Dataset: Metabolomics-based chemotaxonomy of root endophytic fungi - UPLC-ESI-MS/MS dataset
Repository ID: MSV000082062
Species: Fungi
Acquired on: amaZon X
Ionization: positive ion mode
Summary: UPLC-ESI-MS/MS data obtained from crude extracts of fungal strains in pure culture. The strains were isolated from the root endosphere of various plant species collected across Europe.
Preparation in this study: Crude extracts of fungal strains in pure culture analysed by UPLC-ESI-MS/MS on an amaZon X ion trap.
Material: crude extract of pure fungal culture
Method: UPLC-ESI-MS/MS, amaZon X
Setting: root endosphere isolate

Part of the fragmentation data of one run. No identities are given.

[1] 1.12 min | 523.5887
strong (>30%): 151.0968 268.1709 280.0533 298.1470
medium (5-30%): 271.1144 277.0221 299.9280 352.0224 476.3030
weak (<5%): 224.9234 257.1735

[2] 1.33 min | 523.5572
strong (>30%): 228.9902 242.1158 296.9906 299.0526 452.2088 504.3643
medium (5-30%): 280.2045
weak (<5%): 506.9174

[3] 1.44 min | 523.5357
strong (>30%): 207.1624 279.2094 280.0218 286.1156 460.9591 521.5218
medium (5-30%): 221.0847 242.1410 300.1461
weak (<5%): 204.8542 254.8237

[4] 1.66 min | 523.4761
strong (>30%): 257.0528 268.0219 270.2097 292.9595 300.2094 504.3031
medium (5-30%): 226.1422
weak (<5%): 283.7812

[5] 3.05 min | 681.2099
strong (>30%): 480.1154 618.0671 644.0586 644.9453 646.2417
medium (5-30%): 252.9280 372.7704 415.2701 450.8641 485.9909 569.2400 581.8109 605.0224 619.1156 629.7745 645.9820 646.8966 662.1465

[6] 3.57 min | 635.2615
strong (>30%): 328.9833 358.0221
medium (5-30%): 250.7715 329.8485 339.7715 366.9602 410.8342 413.2406 459.0526 487.9903 502.0849 517.0537 521.8029 549.9600 589.1780 597.2094 633.0323 633.2463

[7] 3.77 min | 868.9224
strong (>30%): 722.3624 723.4506
medium (5-30%): 328.8382 414.1304 415.1894 722.6063 724.3587
weak (<5%): 396.0013 483.0533 538.9581 540.8459 576.3971 577.2021 658.1058 725.3582 750.8349 807.0459 838.2097

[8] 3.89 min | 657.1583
strong (>30%): 639.0936 640.1091
medium (5-30%): 485.9588 486.9427 621.0861 622.1035
weak (<5%): 361.8022 415.0082 503.9826 504.9091 505.3791 506.1534 638.1735 639.3319 639.5115

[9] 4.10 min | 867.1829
strong (>30%): 722.3812 850.4627 851.4206
medium (5-30%): 414.1307 720.4725 721.4111 723.3908 850.6486 851.6442
weak (<5%): 396.1411 412.0848 415.1079 430.9726 704.3477 705.3834 722.5852 850.9501 865.4636

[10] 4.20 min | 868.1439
strong (>30%): 850.5377 851.4399
medium (5-30%): 722.4037 850.7860 851.6364 852.4361 866.4431
weak (<5%): 396.1723 704.5193 705.3394 720.5106 723.4389 852.6583

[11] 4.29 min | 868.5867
strong (>30%): 850.4431 866.4362
medium (5-30%): 722.3340 851.4396 852.4431
weak (<5%): 397.0408 413.1109 704.3436 705.2961 705.4916 706.4077 707.5294 720.3483 721.3155 723.5013 849.4562 853.4602 866.7909

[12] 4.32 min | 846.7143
strong (>30%): 392.0892 700.3378 701.2923
medium (5-30%): 374.1830 393.0622 702.2869
weak (<5%): 563.9595 583.2719 628.2463 690.8040 694.7103 701.7272 771.2403 783.2752 790.2733 809.1801 828.1251 844.8345

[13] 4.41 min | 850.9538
strong (>30%): 396.0442 704.4001 705.3448
medium (5-30%): 396.1711 397.1230 705.5433 706.3438 707.4307
weak (<5%): 364.1318 378.0899 398.0859 558.2109 559.2181 608.5228 670.9909 770.9601 814.4299 838.9664

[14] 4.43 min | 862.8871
strong (>30%): 716.3518 717.3447
medium (5-30%): 390.0772 408.0849 409.0922 570.2191 718.4307
weak (<5%): 391.0090 410.0582 569.2269 685.3632 716.6786 719.3279 719.5769 720.5094 791.4297 860.4815 860.7569

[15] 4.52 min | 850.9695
strong (>30%): 396.0679 704.3307 705.4268 706.3391
medium (5-30%): 325.8654 363.9444 378.1676 378.9303 397.0569 398.1214 506.4594 641.2410 707.5010 750.2719 799.1780 803.7103 815.6786 833.2348

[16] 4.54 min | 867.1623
strong (>30%): 414.1320 720.4196 722.3724 723.3465 850.5161
medium (5-30%): 412.1469 413.0994 721.4103 848.5247 851.4768
weak (<5%): 378.2064 380.1814 396.1109 415.0612 577.2916 722.6425 849.4311 865.4794

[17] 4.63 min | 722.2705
strong (>30%): 414.1404 576.2098 577.2119 720.3522
medium (5-30%): 378.0992 379.1530 396.1258 396.8968 415.1590 481.9478 482.8491 574.4542 578.1918 704.3551
weak (<5%): 322.3760 506.9919 560.2227 575.2574

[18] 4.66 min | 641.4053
strong (>30%): 623.0880 624.0801
medium (5-30%): 459.9946 487.9467 488.9955
weak (<5%): 363.9555 460.9666 486.0715 486.9280 489.9920 503.0081 503.2232 503.9134 504.0989 505.0217 505.7724 622.2030 625.1497

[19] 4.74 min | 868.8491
strong (>30%): 850.4751 851.4332
medium (5-30%): 722.4134 723.4476 724.4131 850.7525 852.3976 866.4244
weak (<5%): 378.1078 396.1309 398.1913 414.1441 415.1662 416.1474 704.3745 720.3650 725.4438 853.5043

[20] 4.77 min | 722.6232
strong (>30%): 414.1134 576.3209 704.3641 705.3198
medium (5-30%): 320.0219 378.0890 398.1006 398.9904 415.1659 416.1801 479.3032 561.2666 577.1748 578.1829 642.1466 691.2162 706.3852
weak (<5%): 623.0545

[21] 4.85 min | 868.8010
strong (>30%): 850.5172 851.4634 866.4666
medium (5-30%): 706.4478 722.3552 723.4017 852.4452
weak (<5%): 378.0713 396.1172 398.1198 414.1567 704.3773 705.3828 707.3444 720.4277 724.4030 850.7631 851.6944

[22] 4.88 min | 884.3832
strong (>30%): 411.1209 429.0627 865.3710 866.3638 882.5060
medium (5-30%): 393.0151 502.0551 719.3394 720.2460 723.4040 738.3961 740.3173 776.8967 838.4158 865.5969 866.6486 867.1093 867.4145

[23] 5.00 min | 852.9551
strong (>30%): 706.4058 707.3647
medium (5-30%): 398.1780 399.1099 707.7286 708.3815 709.3758
weak (<5%): 400.2643 560.2632 709.5249

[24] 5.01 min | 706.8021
strong (>30%): 398.1631 560.2632 561.2642
medium (5-30%): 399.1810 562.2323
weak (<5%): 195.0216 203.9907 211.0216 252.9898 253.1870 380.1074 381.1470 400.4315 545.2397 561.5730

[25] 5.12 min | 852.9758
strong (>30%): 398.1569 706.4078 707.3875
medium (5-30%): 399.1734 708.3919
weak (<5%): 380.1818 400.1403 561.2753 708.6844 709.3348 709.6183 850.6375

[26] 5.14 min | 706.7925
strong (>30%): 398.1586 560.2687 561.2343
medium (5-30%): 399.1450 562.3036 704.4434
weak (<5%): 366.1824 380.2314 381.1369 382.1130 548.2139

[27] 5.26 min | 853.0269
strong (>30%): 706.4474 707.4166
medium (5-30%): 398.1541 399.1484 708.3832 850.6077
weak (<5%): 367.1908 380.1642 560.2333 709.4457 850.8320

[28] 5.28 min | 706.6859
strong (>30%): 398.1261 560.2587 561.2827
medium (5-30%): 380.0812 399.1732 562.3110
weak (<5%): 220.9596 291.9280 381.1391 414.8655 529.7406 560.6864 562.1178 563.1956 574.2097 599.8978 687.3250 688.2758

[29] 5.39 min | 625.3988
strong (>30%): 487.9736
medium (5-30%): 363.8692 459.9823 461.9310 488.9962 489.8965
weak (<5%): 351.8044 415.8724 432.7715 460.7982 461.0089 462.9843 500.0528 562.1157 566.1156 577.5540 606.0710 607.1721

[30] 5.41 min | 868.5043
strong (>30%): 836.4199 837.4306 850.4834 851.4216 866.4853 868.5023
medium (5-30%): 380.1415 397.1099 414.1019 415.0847 706.4447 707.4062 722.3390 723.3812 822.4377 836.6135 838.3645 852.3644

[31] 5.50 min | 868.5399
strong (>30%): 413.1155 415.1108 849.3904 850.5282 851.4521 866.6004
medium (5-30%): 314.9529 396.0701 397.0756 398.0986 577.1377 706.5070 721.4794 722.2859 723.2936 832.0790 836.4572 837.4716

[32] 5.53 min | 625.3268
strong (>30%): 487.9706
medium (5-30%): 176.1156 202.8344 363.9284 447.0795 460.8426 461.0264 481.1408 486.9136 487.1255 488.8343 490.0530 518.1778 541.9905
weak (<5%): 351.8967 459.7484 510.8657 562.1945

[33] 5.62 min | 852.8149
strong (>30%): 706.3709 707.3818
medium (5-30%): 366.0569 398.1637 399.0667 708.3174
weak (<5%): 380.0494 382.1172 399.2349 400.0356 401.8547 533.0442 560.2644 671.7822 708.5928 709.5258 734.2050 806.3036

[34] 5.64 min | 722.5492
strong (>30%): 298.8969 301.8971 313.0843 343.8666 382.9217 395.1480 413.0765 488.0042 527.8654 546.1564 560.4059 604.1483 675.1559 691.2603 692.1492 703.2984 704.3568 705.1490

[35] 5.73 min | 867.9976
strong (>30%): 397.1135 398.1379 415.1299 577.2501 831.1782 850.4589
medium (5-30%): 347.8970 408.8983 409.9213 413.0980 414.2717 499.0218 537.9905 694.1476 752.3044 848.3419 849.2832 851.2834

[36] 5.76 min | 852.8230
strong (>30%): 398.1442 706.4009 707.4048 708.3300
medium (5-30%): 399.1548 481.0833 709.3971 837.3329
weak (<5%): 377.0531 378.0082 381.0569 557.1852 623.0256 673.3613 708.6843 748.5724 790.4409 802.1467

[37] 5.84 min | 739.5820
strong (>30%): 721.3267 722.3210
medium (5-30%): 254.0218 272.0392 382.0534 412.9907 431.0978 555.9596 579.1703 586.1563 592.3362 624.1473 628.2407 677.1137 694.3281 698.2721 700.2406 723.2909

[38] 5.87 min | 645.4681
strong (>30%): 465.1116
medium (5-30%): 190.9281 202.8865 205.1468 228.9906 401.9610 466.1239 466.9666 467.1473 468.1720 527.0887 599.9592 626.1213
weak (<5%): 308.9906 446.0529 450.0842 525.8655 627.1476

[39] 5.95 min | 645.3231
strong (>30%): 344.8656 463.0846 464.0125 465.1134 467.2094 627.2389
medium (5-30%): 202.9729 290.9595 339.0095 354.8654 393.0842 466.0551 504.1468 506.1474 517.0913 521.2093 608.3375 625.3344

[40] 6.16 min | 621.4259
strong (>30%): 334.9620 406.0083 423.1136 441.0992 501.0038 584.1829 602.1219
medium (5-30%): 178.9280 203.1073 210.9728 241.0670 286.8980 358.7408 424.0858 459.1092 485.9786 503.0839 585.9937

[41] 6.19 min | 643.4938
strong (>30%): 463.0128 465.0646
medium (5-30%): 200.9592 202.9456 254.9866 406.9230 433.8343 439.9593 463.2378 464.0998 466.0237 467.0764 483.1503 498.8968 581.0245 608.0327 624.1567 625.3032

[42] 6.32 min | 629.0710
strong (>30%): 202.9016 449.0520 451.1211
medium (5-30%): 200.9237 203.8669 436.0217 436.9333 447.1309 448.0523 450.0804 453.8967 465.1651 467.0327 497.1780 597.1959 611.0576 612.1827 612.4899

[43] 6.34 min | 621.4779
strong (>30%): 215.1158 240.9902 255.9283 360.0221 407.1068 441.0239 441.9995 443.1128 457.8508 459.0050 502.0071 586.1327 587.2812 602.1316 603.1812 604.1840 605.0254 606.9698

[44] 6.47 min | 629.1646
strong (>30%): 202.8911 447.0300 449.1072
medium (5-30%): 200.9187 233.8981 448.0931 448.2916 450.0701 451.0686 453.1243 465.3012 467.1925 474.9593 592.2407 610.3367 612.1151
weak (<5%): 401.0334 468.3289

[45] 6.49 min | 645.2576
strong (>30%): 202.9037 465.1060 466.1006 627.2269
medium (5-30%): 275.0534 348.1132 425.0010 446.9366 447.0973 450.0805 463.0250 464.0135 466.9882 467.1426 468.0510 542.0792 626.0320 626.2808

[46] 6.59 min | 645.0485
strong (>30%): 202.9139 463.1248 465.1822 626.2003
medium (5-30%): 314.6802 361.0218 371.9905 446.9971 462.8951 466.1443 467.0340 481.0460 561.8972 585.0740 597.9374 600.2405 611.1688 627.1888

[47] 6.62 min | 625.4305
strong (>30%): 202.8927 237.0356 390.9346 409.0939 419.0974 444.9842 447.0056 536.1976 606.0742 606.9818
medium (5-30%): 316.2092 427.0100 444.1148 449.1157 503.7493 541.1471 544.2516 565.5228

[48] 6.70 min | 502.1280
strong (>30%): 160.7994 267.0219 271.9592 278.9282 372.0043 373.2152 465.0965
medium (5-30%): 276.8728 310.9904 335.0529 339.8659 356.8970 372.9972 402.9870 414.9904 421.1160 453.9617 482.0758

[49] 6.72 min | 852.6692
strong (>30%): 706.3198 707.4533
medium (5-30%): 417.0645 459.0164 473.1470 582.1783 609.0229 653.6813 696.3598 706.6205 708.3536 744.6794 764.2111 768.0286 817.2355 834.3687 834.9603 844.8975

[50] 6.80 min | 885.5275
strong (>30%): 337.9587 395.0546 404.9944 412.9199 456.0222 471.2205 498.9908 593.3342 602.2096 736.3344 737.1808 804.2723 822.2850 832.9913 851.2330 868.1733 868.5450
medium (5-30%): 413.1477

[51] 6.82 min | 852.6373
strong (>30%): 398.1025 471.1284 601.0958 706.2370 706.4609 707.3733 708.3572
medium (5-30%): 379.1320 471.9674 505.0659 638.8740 696.5231 705.8030 793.2855 798.3342 815.9724 817.3504 833.3132

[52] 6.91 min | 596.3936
strong (>30%): 419.0226 507.1677 508.1131
medium (5-30%): 319.0278 358.9735 408.0208 420.0401 421.0400 447.1108 465.1058 472.0455 490.0584 509.1666 525.1404 560.2258 561.0957 578.2499 579.1176

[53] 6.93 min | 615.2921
strong (>30%): 202.8859 239.9280 328.0372 353.0219 451.9285 496.2125 514.2407 527.0532 531.1472 550.0298 554.1782 570.1167 573.3184 578.0560 580.2407 581.3969 597.1973 598.2313

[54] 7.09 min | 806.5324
strong (>30%): 414.0415 428.8671 429.8857 472.9785 609.0881 665.3678 667.8373 674.1533 674.9298 692.1624 694.2045 722.2709 725.6470 753.1809 787.1458 788.2175 789.1765 790.3096

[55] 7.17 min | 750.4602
strong (>30%): 373.9573 715.1722
medium (5-30%): 372.0184 374.8394 422.4907 440.6783 452.0531 469.0218 509.0530 547.2409 623.2090 668.5932 677.4907 692.2719 713.2202 721.8968 732.3147 733.0240

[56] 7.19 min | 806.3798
strong (>30%): 480.9912 559.8657 594.0534 671.2423 711.3655 728.3144 744.1948 746.1455 762.5649 788.4089 789.1313
medium (5-30%): 469.2545 508.8659 665.3035 767.0229 769.2795 787.2315 799.3973

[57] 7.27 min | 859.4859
strong (>30%): 483.1283
medium (5-30%): 399.0330 484.0896
weak (<5%): 400.0495 481.2272

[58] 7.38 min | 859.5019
strong (>30%): 399.0037 483.0924
medium (5-30%): 400.9840 436.9042 443.8743 445.0544 445.8659 476.0218 484.1593 497.1194 712.3055 723.1243 799.4595 822.2444 826.1470 840.1339 842.3875 850.2722

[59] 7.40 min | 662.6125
strong (>30%): 361.1206 551.1447 607.3007 626.2355 643.2191 644.2850
medium (5-30%): 305.1136 442.0540 482.0385 495.1242 499.1266 527.0440 530.5267 601.1156 617.2722 645.1689 645.4347 646.0845

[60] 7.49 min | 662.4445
strong (>30%): 361.1322 551.2629 643.2535 644.3358 645.2392
medium (5-30%): 232.9709 245.0542 256.9594 412.1780 417.9023 495.1158 496.0397 543.1320 552.1981 607.1296 613.1008 626.9308 646.2700

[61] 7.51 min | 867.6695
strong (>30%): 322.9914 413.1404 415.2093 436.9912 469.0027 613.2412 684.2062 725.1470 736.8655 750.3269 767.1487 795.6478 797.0529 848.5117 848.7635 851.0070 851.7123 856.8657

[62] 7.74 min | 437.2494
strong (>30%): 302.9342
medium (5-30%): 168.9430 258.9733 303.8304 303.9988 374.8676 376.9660 377.9069 406.9623 419.8977
weak (<5%): 254.8968 259.8666 279.9592 349.7725 370.2083 393.9893 408.9280 420.9599

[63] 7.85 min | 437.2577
strong (>30%): 302.9359
medium (5-30%): 303.9925 377.8437 406.9950
weak (<5%): 151.1151 234.9906 240.8960 242.9851 256.0213 258.9700 279.1154 292.0219 377.1465 390.9596 401.0526 404.8669 406.7403 416.9904

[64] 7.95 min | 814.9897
strong (>30%): 436.9627
medium (5-30%): 400.9835 437.9369
weak (<5%): 370.9604 390.9616 398.9110 402.0580 438.9789 461.8376 487.0846 552.8986 695.1433 699.3353 773.1784 777.3405 795.1897 796.2768 797.3160

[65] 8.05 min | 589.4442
strong (>30%): 427.1099
medium (5-30%): 267.0201 296.9994 409.0889 428.0998
weak (<5%): 209.0288 227.0122 268.0196 268.9674 295.0500 298.0637 309.0241 320.9774 391.1345 409.9273 410.1538 429.0690 459.0118

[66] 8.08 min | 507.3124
strong (>30%): 327.0458 345.0317
medium (5-30%): 291.0480 292.1072 309.0887 310.0349 328.0577 345.9845 471.0231
weak (<5%): 152.8361 184.9593 281.0629 348.0216 395.9591 403.0842 480.1783 487.9313 490.0408

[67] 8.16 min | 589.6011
strong (>30%): 427.1077 428.1334
medium (5-30%): 237.0356 265.0221 333.0847 393.1267 406.9907 409.0088 410.1404 423.8654 486.2407 508.9604 526.2720 553.1164 570.2876 571.1382 574.0841 578.9597

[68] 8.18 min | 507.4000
strong (>30%): 278.9827 279.9844 291.0418 309.0070 327.0451 488.0132
medium (5-30%): 194.9897 292.0952 328.0150 345.0620 369.7976 393.0531 423.8176 461.9037 464.0219 471.1680 488.5895 489.9904

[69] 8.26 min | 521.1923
strong (>30%): 340.9770 358.9983
medium (5-30%): 188.9512 266.9324 322.9725 323.9615 342.0578 346.9537 359.9589 486.0344 501.0916 503.0411
weak (<5%): 152.9857 295.0798 304.9947 311.0587 352.9431 504.0391

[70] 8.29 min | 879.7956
strong (>30%): 436.9272 465.0732 860.2299
medium (5-30%): 437.8930 438.9351 464.1608 466.0893 472.9280 534.0117 577.3697 797.1758 799.1469 842.2988 843.2792 844.2967 848.8732 851.5952 862.4643

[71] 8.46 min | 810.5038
strong (>30%): 491.9430 522.0055 722.2661 744.2526 745.3622 762.2296 763.2753
medium (5-30%): 413.9239 432.0048 678.2731 690.2363 695.3858 708.2457 723.2260 726.2620 774.2090 792.3306 793.2689

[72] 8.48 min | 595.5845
strong (>30%): 202.8642 450.0218 530.0367 533.2407 533.9611 553.9285 575.5901 576.2662 577.1162 577.4689 578.3668
medium (5-30%): 291.2097 353.8998 387.1157 433.9539 468.1157 546.2146 555.5853

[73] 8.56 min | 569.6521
strong (>30%): 264.9575 267.0381 391.0919
medium (5-30%): 183.9282 194.9433 236.9561 252.8935 269.1500 278.9280 279.1205 295.0375 372.9970 384.7418 390.0785 408.9036 430.9239 494.0529 510.1560

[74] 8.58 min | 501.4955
strong (>30%): 310.9099 482.9910 484.0081
medium (5-30%): 191.0219 191.9074 292.8405 294.9001 295.9103 308.8423 311.8994 318.8579 346.8999 372.8616 380.0023 400.8307 434.9731 465.0123 485.0831
